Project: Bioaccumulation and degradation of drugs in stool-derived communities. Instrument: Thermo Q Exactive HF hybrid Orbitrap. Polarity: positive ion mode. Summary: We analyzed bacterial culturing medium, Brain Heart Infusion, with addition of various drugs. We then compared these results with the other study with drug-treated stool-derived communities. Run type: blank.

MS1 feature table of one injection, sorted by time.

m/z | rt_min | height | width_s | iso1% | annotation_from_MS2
230.1388 | 0.39 | 3.2e6 | 2 | - |
432.2585 | 0.39 | 3.0e6 | 4 | - |
559.1655 | 0.39 | 2.8e6 | 2 | - |
239.1643 | 0.39 | 2.7e6 | 4 | - |
283.1542 | 0.39 | 2.6e6 | 4 | - |
332.2433 | 0.39 | 2.3e6 | 3 | - |
372.3109 | 0.39 | 2.2e6 | 2 | - |
269.1749 | 0.39 | 2.1e6 | 4 | - |
276.2171 | 0.39 | 2.0e6 | 1 | - |
253.1435 | 0.39 | 2.0e6 | 4 | - |
452.2493 | 0.39 | 2.0e6 | 4 | - |
155.0703 | 0.39 | 1.8e6 | 3 | - |
346.2586 | 0.39 | 1.8e6 | 2 | - |
295.1905 | 0.39 | 1.6e6 | 3 | - |
141.1274 | 0.39 | 1.6e6 | 2 | - |
149.1326 | 0.39 | 1.5e6 | 4 | - |
199.1330 | 0.39 | 1.5e6 | 4 | - |
430.2437 | 0.39 | 1.5e6 | 3 | - |
313.2010 | 0.39 | 1.4e6 | 4 | - |
309.2060 | 0.39 | 1.4e6 | 4 | - |
474.2698 | 0.39 | 1.3e6 | 4 | - |
221.1537 | 0.39 | 1.3e6 | 4 | - |
386.2900 | 0.39 | 1.3e6 | 3 | - |
177.1275 | 0.39 | 1.3e6 | 4 | - |
446.2388 | 0.39 | 1.3e6 | 4 | - |
251.1642 | 0.39 | 1.2e6 | 4 | - |
432.2243 | 0.39 | 1.2e6 | 2 | - |
402.2123 | 0.39 | 1.1e6 | 4 | - |
388.3061 | 0.39 | 1.1e6 | 2 | - |
490.2655 | 0.39 | 9.6e5 | 4 | - |
474.3065 | 0.39 | 9.5e5 | 3 | - |
444.3323 | 0.39 | 9.4e5 | 2 | - |
322.1862 | 0.39 | 1.3e7 | 3 | 14 | C14H28NO7+
306.1912 | 0.39 | 7.4e6 | 4 | 16 | C14H28NO6+
290.1962 | 0.39 | 5.5e6 | 3 | 17 |
288.2169 | 0.39 | 5.0e6 | 2 | - |
459.2407 | 0.39 | 5.0e6 | 2 | - |
304.2119 | 0.39 | 4.2e6 | 3 | - |
271.1905 | 0.39 | 4.0e6 | 3 | - |
239.1278 | 0.39 | 2.9e6 | 4 | - |
600.1919 | 0.39 | 1.7e6 | 2 | - |
211.0966 | 0.39 | 1.3e6 | 4 | - |
318.1913 | 0.40 | 2.2e7 | 3 | 16 |
334.1862 | 0.40 | 2.1e7 | 3 | 15 | C15H28NO7+
431.2094 | 0.40 | 5.3e6 | 2 | - |
374.2174 | 0.40 | 4.8e6 | 3 | 20 |
331.2845 | 0.40 | 3.6e6 | 2 | - |
234.1326 | 0.40 | 2.8e6 | 2 | - |
172.9564 | 0.40 | 2.7e6 | 2 | - |
572.1607 | 0.40 | 2.4e6 | 2 | - |
355.2844 | 0.40 | 2.1e6 | 2 | - |
299.1854 | 0.40 | 1.7e6 | 3 | - |
426.2313 | 0.40 | 1.7e6 | 2 | - |
359.3156 | 0.40 | 1.7e6 | 2 | - |
472.2362 | 0.40 | 1.3e6 | 2 | - |
490.3013 | 0.40 | 1.2e6 | 4 | - |
299.2217 | 0.40 | 1.2e6 | 3 | - |
147.1128 | 0.40 | 1.0e6 | 4 | - |
175.1190 | 0.40 | 1.0e6 | 2 | - |
274.1651 | 0.41 | 2.1e7 | 2 | 12 | C13H24NO5+
392.2281 | 0.41 | 1.3e7 | 2 | 20 | C18H34NO8+
380.2282 | 0.41 | 1.2e7 | 2 | 20 | C17H34NO8+
246.1701 | 0.41 | 1.1e7 | 2 | 10 |
262.1651 | 0.41 | 1.0e7 | 3 | 14 | C12H24NO5+
364.2331 | 0.41 | 8.4e6 | 2 | 18 |
348.2019 | 0.41 | 7.9e6 | 4 | 17 |
272.1495 | 0.41 | 7.6e6 | 2 | - |
390.3216 | 0.41 | 5.3e6 | 2 | - |
332.1704 | 0.41 | 4.9e6 | 2 | - |
362.2903 | 0.41 | 4.8e6 | 2 | - |
199.1126 | 0.41 | 4.6e6 | 2 | - |
229.1435 | 0.41 | 4.6e6 | 3 | - |
99.0808 | 0.41 | 4.4e6 | 3 | - |
346.1860 | 0.41 | 3.7e6 | 3 | - |
396.2231 | 0.41 | 3.5e6 | 2 | 27 |
127.0755 | 0.41 | 3.2e6 | 4 | - |
401.2405 | 0.41 | 3.1e6 | 2 | - |
341.1961 | 0.41 | 2.9e6 | 3 | - |
531.1343 | 0.41 | 2.9e6 | 2 | - |
311.1854 | 0.41 | 2.7e6 | 3 | - |
327.2531 | 0.41 | 2.7e6 | 2 | - |
185.1173 | 0.41 | 2.7e6 | 3 | - |
193.1224 | 0.41 | 2.6e6 | 3 | - |
301.1647 | 0.41 | 2.6e6 | 3 | - |
388.2328 | 0.41 | 2.5e6 | 4 | - |
362.2538 | 0.41 | 2.4e6 | 2 | - |
209.1174 | 0.41 | 2.3e6 | 4 | - |
267.1590 | 0.41 | 2.1e6 | 4 | - |
258.1339 | 0.41 | 2.0e6 | 3 | - |
285.2062 | 0.41 | 2.0e6 | 2 | - |
359.2067 | 0.41 | 1.9e6 | 2 | - |
314.1596 | 0.41 | 1.8e6 | 3 | - |
262.1288 | 0.41 | 1.8e6 | 2 | - |
494.2967 | 0.41 | 1.7e6 | 3 | - |
169.1224 | 0.41 | 1.6e6 | 4 | - |
288.1444 | 0.41 | 1.6e6 | 4 | - |
348.3112 | 0.41 | 1.5e6 | 2 | - |
257.1747 | 0.41 | 1.5e6 | 3 | - |
418.2798 | 0.41 | 1.5e6 | 4 | - |
388.1965 | 0.41 | 1.3e6 | 4 | - |
281.1747 | 0.41 | 1.2e6 | 4 | - |
167.0704 | 0.41 | 1.2e6 | 3 | - |
372.2016 | 0.41 | 1.1e6 | 3 | - |
153.1274 | 0.41 | 1.1e6 | 4 | - |
135.1170 | 0.41 | 1.1e6 | 4 | - |
404.3011 | 0.41 | 1.1e6 | 2 | - |
267.1956 | 0.41 | 1.0e6 | 2 | - |
285.1334 | 0.41 | 1.0e6 | 3 | - |
143.1067 | 0.41 | 9.8e5 | 4 | - |
163.1118 | 0.41 | 9.8e5 | 4 | - |
149.0962 | 0.41 | 9.7e5 | 3 | - |
421.2627 | 0.41 | 9.5e5 | 4 | - |
432.2385 | 0.41 | 9.1e7 | 2 | 28 |
415.2118 | 0.41 | 4.0e7 | 2 | 23 |
260.1495 | 0.41 | 1.4e7 | 2 | 12 | C12H22NO5+
320.2069 | 0.41 | 1.2e7 | 2 | 15 | C15H30NO6+
169.0860 | 0.41 | 1.2e7 | 4 | 10 |
460.2701 | 0.41 | 1.0e7 | 1 | 31 |
376.2332 | 0.41 | 9.8e6 | 3 | 20 |
95.0859 | 0.41 | 7.0e6 | 4 | - |
113.0600 | 0.41 | 6.1e6 | 4 | - |
408.2231 | 0.41 | 6.0e6 | 2 | - |
119.0858 | 0.41 | 5.7e6 | 2 | - |
332.2069 | 0.41 | 5.6e6 | 4 | 21 |
137.0962 | 0.41 | 5.4e6 | 4 | - |
121.1014 | 0.41 | 5.2e6 | 4 | - |
171.1016 | 0.41 | 4.2e6 | 4 | - |
390.2125 | 0.41 | 4.1e6 | 4 | 23 |
450.2703 | 0.41 | 3.9e6 | 2 | - |
153.0911 | 0.41 | 3.7e6 | 4 | - |
406.2437 | 0.41 | 3.7e6 | 4 | - |
157.0860 | 0.41 | 3.5e6 | 4 | - |
225.1123 | 0.41 | 3.3e6 | 2 | - |
438.2704 | 0.41 | 3.2e6 | 2 | - |
109.0651 | 0.41 | 3.1e6 | 4 | - |
454.2643 | 0.41 | 3.1e6 | 3 | 27 |
285.1698 | 0.41 | 3.1e6 | 4 | - |
308.2068 | 0.41 | 3.0e6 | 2 | - |
118.0654 | 0.41 | 3.0e6 | 7 | - |
448.2545 | 0.41 | 3.0e6 | 4 | 28 |
243.1593 | 0.41 | 3.0e6 | 2 | - |
260.1858 | 0.41 | 2.9e6 | 2 | - |
334.2226 | 0.41 | 2.8e6 | 4 | - |
434.2749 | 0.41 | 2.8e6 | 3 | - |
257.1384 | 0.41 | 2.7e6 | 2 | - |
378.2490 | 0.41 | 2.7e6 | 3 | - |
404.2280 | 0.41 | 2.6e6 | 4 | - |
204.1232 | 0.41 | 2.4e6 | 2 | - |
348.2382 | 0.41 | 2.4e6 | 3 | - |
107.0858 | 0.41 | 2.4e6 | 4 | - |
315.1804 | 0.41 | 2.4e6 | 3 | - |
151.0755 | 0.41 | 2.2e6 | 2 | - |
281.1384 | 0.41 | 2.1e6 | 2 | - |
406.2075 | 0.41 | 2.0e6 | 3 | - |
91.0546 | 0.41 | 2.0e6 | 4 | - |
297.1698 | 0.41 | 2.0e6 | 4 | - |
394.2073 | 0.41 | 1.9e6 | 2 | - |
327.1803 | 0.41 | 1.9e6 | 4 | - |
422.2750 | 0.41 | 1.9e6 | 2 | - |
299.1490 | 0.41 | 1.9e6 | 2 | - |
464.2497 | 0.41 | 1.7e6 | 2 | - |
329.1961 | 0.41 | 1.7e6 | 4 | - |
492.2809 | 0.41 | 1.7e6 | 4 | - |
111.0443 | 0.41 | 1.7e6 | 4 | - |
135.0806 | 0.41 | 1.6e6 | 4 | - |
197.1537 | 0.41 | 1.6e6 | 3 | - |
151.1119 | 0.41 | 1.5e6 | 4 | - |
343.2117 | 0.41 | 1.5e6 | 3 | - |
313.1644 | 0.41 | 1.5e6 | 4 | - |
225.1486 | 0.41 | 1.5e6 | 4 | - |
93.0702 | 0.41 | 1.5e6 | 4 | - |
287.1853 | 0.41 | 1.4e6 | 3 | - |
357.1908 | 0.41 | 1.4e6 | 3 | - |
450.2337 | 0.41 | 1.4e6 | 3 | - |
506.2965 | 0.41 | 1.4e6 | 3 | - |
195.1017 | 0.41 | 1.4e6 | 4 | - |
129.0912 | 0.41 | 1.4e6 | 4 | - |
327.2169 | 0.41 | 1.3e6 | 3 | - |
292.2119 | 0.41 | 1.3e6 | 2 | - |
478.3016 | 0.41 | 1.2e6 | 4 | - |
464.2859 | 0.41 | 1.2e6 | 4 | - |
95.0495 | 0.41 | 1.2e6 | 4 | - |
508.2765 | 0.41 | 1.2e6 | 2 | - |
185.0809 | 0.41 | 1.2e6 | 2 | - |
283.1904 | 0.41 | 1.1e6 | 4 | - |
417.2484 | 0.41 | 1.1e6 | 2 | - |
157.1225 | 0.41 | 1.1e6 | 3 | - |
73.0653 | 0.41 | 1.1e6 | 2 | - |
113.0963 | 0.41 | 1.1e6 | 4 | - |
371.2067 | 0.41 | 1.1e6 | 2 | - |
209.1537 | 0.41 | 1.1e6 | 4 | - |
251.1278 | 0.41 | 1.1e6 | 4 | - |
179.1430 | 0.41 | 1.1e6 | 3 | - |
355.2118 | 0.41 | 1.0e6 | 2 | - |
510.2917 | 0.41 | 1.0e6 | 3 | - |
343.1753 | 0.41 | 9.8e5 | 4 | - |
452.2862 | 0.41 | 9.3e5 | 2 | - |
325.1642 | 0.41 | 9.3e5 | 4 | - |
123.0806 | 0.42 | 2.2e7 | 4 | - | C8H11O+
97.0652 | 0.42 | 1.9e7 | 4 | 6 | C6H9O+
